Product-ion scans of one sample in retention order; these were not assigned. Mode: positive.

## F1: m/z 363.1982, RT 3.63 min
177.067(28),191.079(30),221.083(22),223.091(21),270.042(18),295.885(20),300.960(18),302.875(23),303.139(21),315.042(21),328.083(19),329.834(24),361.156(19),363.201(100)

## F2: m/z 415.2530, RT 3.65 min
133.084(100),177.102(59),184.123(44),255.079(59),256.891(49),272.021(52),277.103(43),292.897(50),307.940(58),312.173(52),321.887(46),336.847(51),356.012(44),377.191(50)

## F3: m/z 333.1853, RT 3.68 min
99.090(77),129.100(100),165.155(85),168.063(72),178.894(62),196.898(85),207.043(63),208.957(63),224.117(63),245.036(60),277.073(60),313.874(55),317.296(68),331.252(80)

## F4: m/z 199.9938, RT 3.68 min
113.962(36),120.952(83),127.918(44),138.951(100),139.945(35),140.960(85),154.159(32),156.959(96),158.953(33),166.958(31),174.976(50),175.129(39),194.989(37),196.100(36)

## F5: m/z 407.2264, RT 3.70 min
161.134(9),178.123(10),195.142(10),222.108(10),227.918(9),274.854(10),305.159(17),309.892(11),321.166(10),332.855(11),342.879(9),379.203(10),405.184(29),407.225(100)

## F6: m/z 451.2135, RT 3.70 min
128.103(13),139.971(14),165.102(14),195.112(14),248.102(15),260.104(14),263.115(25),277.131(22),279.074(14),280.196(13),313.028(13),313.913(13),321.124(21),451.213(100)

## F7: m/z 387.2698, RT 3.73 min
135.119(18),141.031(15),178.121(56),192.005(17),193.099(18),205.132(100),208.084(15),268.846(17),274.983(17),276.004(19),300.890(16),329.892(18),333.927(18),341.252(15)

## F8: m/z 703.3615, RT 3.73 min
109.927(53),213.120(93),310.176(100),409.243(36),441.088(38),516.729(41),523.779(39),524.745(37),528.390(41),549.771(48),578.812(40),597.808(41),666.695(37),691.313(43)

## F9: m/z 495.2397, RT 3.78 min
141.064(25),143.118(28),226.154(23),287.144(31),297.152(22),299.142(23),318.091(26),353.089(22),399.008(29),414.818(26),415.369(34),425.326(36),493.264(49),495.242(100)

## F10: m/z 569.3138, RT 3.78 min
140.063(18),307.852(17),309.159(21),339.995(17),350.878(21),374.112(17),389.260(17),439.884(18),442.250(23),469.792(17),495.807(17),495.989(17),528.499(19),569.310(100)

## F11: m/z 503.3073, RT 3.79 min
133.082(100),134.087(33),146.064(50),177.109(34),187.084(37),199.071(29),210.072(33),330.144(35),360.861(38),360.926(36),361.285(38),376.896(34),405.900(32),459.296(38)

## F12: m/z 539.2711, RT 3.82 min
100.039(22),136.048(23),136.081(27),155.080(25),211.020(26),304.151(23),330.901(28),385.031(22),396.107(24),442.929(25),451.477(29),463.944(27),479.118(24),539.266(100)

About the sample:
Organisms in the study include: Acropora, Porites
MS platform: maXis
This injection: transect sample: A; material: coral or algae tissue disc; method: maXis qTOF positive mode; extract: 70% methanol; setting: Millennium island
Study: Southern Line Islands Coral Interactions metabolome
